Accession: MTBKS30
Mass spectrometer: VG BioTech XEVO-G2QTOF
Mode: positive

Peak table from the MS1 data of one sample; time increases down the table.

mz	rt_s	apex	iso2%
183.984	724	2.7e2	-
129.061	724	1.4e2	-
247.113	724	1.4e2	-
182.191	725	3.0e2	-
254.153	725	3.0e2	-
242.286	725	2.9e2	-
706.486	725	2.7e2	-
347.178	725	2.3e2	-
882.572	725	1.6e2	-
143.125	725	1.4e2	-
130.123	725	1.3e2	-
233.077	725	2.0e2	-
132.138	725	1.5e2	-
970.634	725	1.4e2	-
138.992	725	1.3e2	-
814.482	725	1.2e2	-
236.961	726	3.5e2	-
969.650	726	2.7e2	-
596.512	726	2.5e2	-
369.208	726	1.9e2	-
153.136	727	4.0e2	-
128.110	727	3.4e2	-
705.506	727	3.1e2	-
485.367	727	2.8e2	-
158.115	727	2.2e2	-
225.171	727	1.3e2	-
441.336	727	3.4e2	-
191.958	727	2.3e2	-
235.177	727	2.3e2	-
184.983	727	2.2e2	-
565.133	727	1.4e2	-
838.594	727	1.3e2	-
89.505	728	3.1e2	-
170.096	728	2.8e2	-
112.085	728	2.0e2	-
273.164	728	1.6e2	-
275.124	728	1.6e2	-
353.217	728	1.5e2	-
326.378	728	1.5e2	-
640.529	728	1.3e2	-
466.331	728	2.2e2	-
122.923	728	1.8e2	-
103.954	728	1.4e2	-
813.500	728	1.3e2	-
255.155	728	1.2e2	-
353.208	730	3.7e2	-
207.157	730	2.8e2	-
566.151	730	1.4e2	-
383.175	730	1.3e2	-
110.517	730	1.3e2	-
180.988	731	2.8e2	-
281.246	731	1.7e2	-
525.234	732	2.3e2	-
233.076	732	2.2e2	-
111.091	732	1.6e2	-
198.148	732	1.5e2	-
365.178	733	3.6e2	-
338.345	733	2.3e2	-
246.120	733	1.6e2	-
261.106	733	1.3e2	-
350.181	733	1.3e2	-
354.410	733	4.5e2	-
789.481	733	4.4e2	-
254.158	733	3.3e2	-
337.218	733	2.5e2	-
240.155	733	1.8e2	-
102.091	733	1.5e2	-
409.165	733	1.5e2	-
115.086	733	1.4e2	-
226.175	733	1.3e2	-
114.090	733	1.2e2	-
790.503	734	2.2e2	-
207.162	734	2.1e2	-
789.502	734	1.9e2	-
441.251	734	1.6e2	-
413.171	734	1.4e2	-
365.160	734	1.8e2	-
102.072	734	1.8e2	-
189.959	734	1.5e2	-
184.133	734	1.4e2	-
229.138	734	1.3e2	-
381.168	735	3.3e2	-
236.965	735	3.2e2	-
180.989	735	2.4e2	-
731.136	735	1.6e2	-
110.522	735	1.6e2	-
158.120	735	1.4e2	-
707.378	735	1.3e2	-
794.582	735	1.2e2	-
112.088	736	2.3e2	-
284.326	736	2.0e2	-
183.987	736	3.9e2	-
351.190	736	3.4e2	-
363.158	736	2.7e2	-
109.023	736	1.4e2	-
235.181	739	2.5e2	-
251.183	739	2.2e2	-
121.064	739	1.2e2	-
347.189	739	2.2e2	-
383.179	739	1.5e2	-
326.376	739	1.2e2	-
180.992	740	2.1e2	-
129.066	740	1.8e2	-
136.023	740	1.6e2	-
103.953	740	1.3e2	-
871.179	740	1.3e2	-
335.201	741	4.7e2	-
391.278	741	1.4e2	-
198.144	741	1.3e2	-
321.138	741	1.2e2	-
853.568	741	1.2e2	-
189.963	741	1.2e2	-
525.218	741	2.7e2	-
207.164	741	2.5e2	-
86.081	741	1.3e2	-
251.180	742	3.1e2	-
182.192	742	3.0e2	-
111.092	742	1.4e2	-
428.998	742	1.3e2	-
240.158	743	2.6e2	-
399.195	743	1.9e2	-
273.111	743	1.9e2	-
158.116	743	1.5e2	-
565.147	743	3.6e2	-
142.096	743	2.2e2	-
353.214	743	2.1e2	-
170.094	743	1.9e2	-
182.186	743	1.6e2	-
236.965	744	4.9e2	-
367.186	744	4.1e2	-
128.111	744	2.5e2	-
237.149	744	1.4e2	-
112.089	744	2.2e2	-
124.089	746	3.8e2	-
89.507	746	3.3e2	-
236.143	746	3.1e2	-
183.983	746	2.2e2	-
233.076	746	1.7e2	-
331.154	746	1.7e2	-
98.511	746	1.6e2	-
422.304	746	1.2e2	-
365.169	747	2.6e2	-
170.981	747	1.3e2	-
399.172	747	1.3e2	-
254.155	748	3.4e2	-
240.162	748	2.5e2	-
110.520	748	2.4e2	-
347.182	748	2.4e2	-
187.126	748	2.1e2	-
138.995	748	1.8e2	-
355.411	748	1.3e2	-
336.201	748	1.3e2	-
158.153	748	1.2e2	-
112.018	748	2.2e2	-
677.452	748	1.4e2	-
538.162	749	1.6e2	-
181.989	749	1.5e2	-
200.994	749	1.5e2	-
229.082	749	1.2e2	-
349.177	750	4.6e2	-
354.408	750	3.9e2	-
275.127	750	2.4e2	-
321.127	750	1.5e2	-
429.002	750	1.2e2	-
284.330	750	2.6e2	-
187.128	750	2.3e2	-
355.417	750	1.4e2	-
186.980	750	1.4e2	-
422.294	750	1.2e2	-
335.196	751	3.9e2	-
184.980	751	2.3e2	-
202.182	751	1.9e2	-
122.922	752	1.7e2	-
233.078	752	2.6e2	-
231.099	753	4.1e2	-
565.155	753	2.6e2	-
337.219	753	1.4e2	-
129.066	753	1.3e2	-
519.293	755	2.2e2	-
242.283	755	2.2e2	-
207.161	755	2.0e2	-
225.162	755	1.8e2	-
198.148	755	1.5e2	-
235.137	755	1.3e2	-
254.148	755	3.3e2	-
536.156	755	3.3e2	-
240.159	755	2.8e2	-
103.956	755	2.3e2	-
102.072	755	2.2e2	-
235.180	755	2.1e2	-
353.204	755	2.0e2	-
231.093	755	1.8e2	-
191.960	755	1.8e2	-
200.161	755	1.7e2	-
187.121	755	1.5e2	-
385.194	755	1.3e2	-
536.173	756	1.9e2	-
103.129	756	1.5e2	-
338.337	756	1.2e2	-
149.025	757	1.4e2	-
